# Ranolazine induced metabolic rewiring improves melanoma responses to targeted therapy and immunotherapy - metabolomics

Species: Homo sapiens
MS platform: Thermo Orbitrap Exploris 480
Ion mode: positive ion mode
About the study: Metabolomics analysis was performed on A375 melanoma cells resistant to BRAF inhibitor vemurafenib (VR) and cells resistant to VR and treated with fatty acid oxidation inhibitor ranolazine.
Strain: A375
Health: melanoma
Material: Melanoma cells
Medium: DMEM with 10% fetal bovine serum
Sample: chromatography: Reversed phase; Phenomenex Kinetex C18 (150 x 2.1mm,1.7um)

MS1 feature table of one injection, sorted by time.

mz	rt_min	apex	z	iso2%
185.081	1.84	1.2e5	-	-
182.190	1.84	1.1e5	-	-
304.176	1.84	1.0e5	-	-
223.094	1.84	9.3e4	-	-
149.117	1.84	8.8e4	-	-
181.086	1.84	7.3e4	-	-
209.115	1.84	7.0e4	-	-
171.065	1.84	5.6e4	-	-
213.142	1.84	6.8e5	1	-
218.211	1.84	4.4e5	-	-
174.185	1.84	3.6e5	-	-
171.099	1.84	3.4e5	-	-
183.102	1.84	2.8e5	-	-
259.154	1.84	1.5e5	-	-
269.172	1.84	9.1e4	-	-
237.170	1.84	8.0e4	-	-
125.060	1.84	7.7e4	-	-
281.175	1.84	7.1e4	-	-
331.139	1.84	7.1e4	-	-
225.196	1.84	6.3e4	-	-
403.215	1.84	5.9e4	-	-
347.204	1.84	5.7e4	-	-
295.115	1.84	4.1e5	1	-
385.220	1.84	2.8e5	1	-
353.157	1.84	2.4e5	-	-
113.096	1.84	2.4e5	-	-
169.122	1.84	1.8e5	-	-
111.519	1.84	1.5e5	-	-
267.120	1.84	1.3e5	-	-
112.520	1.84	1.2e5	-	-
187.096	1.84	1.0e5	-	-
209.078	1.84	9.4e4	-	-
427.221	1.84	8.1e4	-	-
327.217	1.84	8.1e4	-	-
449.294	1.84	7.7e4	-	-
214.180	1.84	6.9e4	-	-
309.206	1.84	5.5e4	-	-
318.300	1.84	5.3e4	-	-
331.175	1.84	5.3e4	-	-
99.512	1.85	1.1e6	-	-
158.118	1.85	7.6e5	-	-
90.507	1.85	6.0e5	-	-
156.991	1.85	3.2e5	-	-
290.160	1.85	2.8e5	-	-
345.227	1.85	2.6e5	-	-
158.986	1.85	1.8e5	-	-
102.092	1.85	1.3e5	-	-
157.086	1.85	8.9e4	-	-
291.196	1.85	8.4e4	-	-
348.202	1.85	8.1e4	-	-
380.264	1.85	8.0e4	-	-
362.254	1.85	7.8e4	-	-
834.440	1.85	6.3e4	-	-
107.086	1.85	5.5e4	-	-
211.097	1.85	5.4e4	-	-
143.959	1.85	4.8e4	-	-
245.138	1.85	3.3e5	-	-
169.086	1.85	3.1e5	-	-
204.123	1.85	2.8e5	-	-
91.505	1.85	2.3e5	-	-
285.131	1.85	2.0e5	-	-
194.081	1.85	1.9e5	-	-
232.191	1.85	1.8e5	-	-
227.128	1.85	1.8e5	-	-
216.196	1.85	1.8e5	-	-
257.168	1.85	1.6e5	1	-
153.091	1.85	1.6e5	-	-
73.065	1.85	1.4e5	-	-
215.128	1.85	1.4e5	-	-
123.117	1.85	1.1e5	-	-
270.042	1.85	9.3e4	-	-
253.141	1.85	9.2e4	-	-
113.528	1.85	8.5e4	-	-
178.991	1.85	8.0e4	-	-
237.109	1.85	8.0e4	-	-
174.957	1.85	7.9e4	-	-
186.112	1.85	7.5e4	-	-
119.528	1.85	5.9e4	-	-
278.160	1.85	5.9e4	-	-
101.509	1.85	5.3e4	-	-
255.120	1.86	4.7e5	1	-
426.218	1.86	4.6e5	-	-
341.157	1.86	1.6e5	-	-
112.520	1.86	1.2e5	-	-
318.191	1.86	7.1e4	-	-
129.091	1.86	7.0e4	-	-
253.104	1.86	6.5e4	-	-
112.967	1.86	6.4e4	-	-
403.249	1.86	6.4e4	-	-
100.014	1.86	6.3e4	-	-
114.017	1.86	6.2e4	-	-
110.023	1.86	5.4e4	-	-
337.126	1.86	5.2e4	-	-
184.986	1.86	3.5e5	-	-
115.964	1.86	3.2e5	-	-
411.199	1.86	1.7e5	-	-
184.133	1.86	1.7e5	-	-
213.076	1.86	1.1e5	-	-
132.531	1.86	1.1e5	-	-
283.115	1.86	8.8e4	-	-
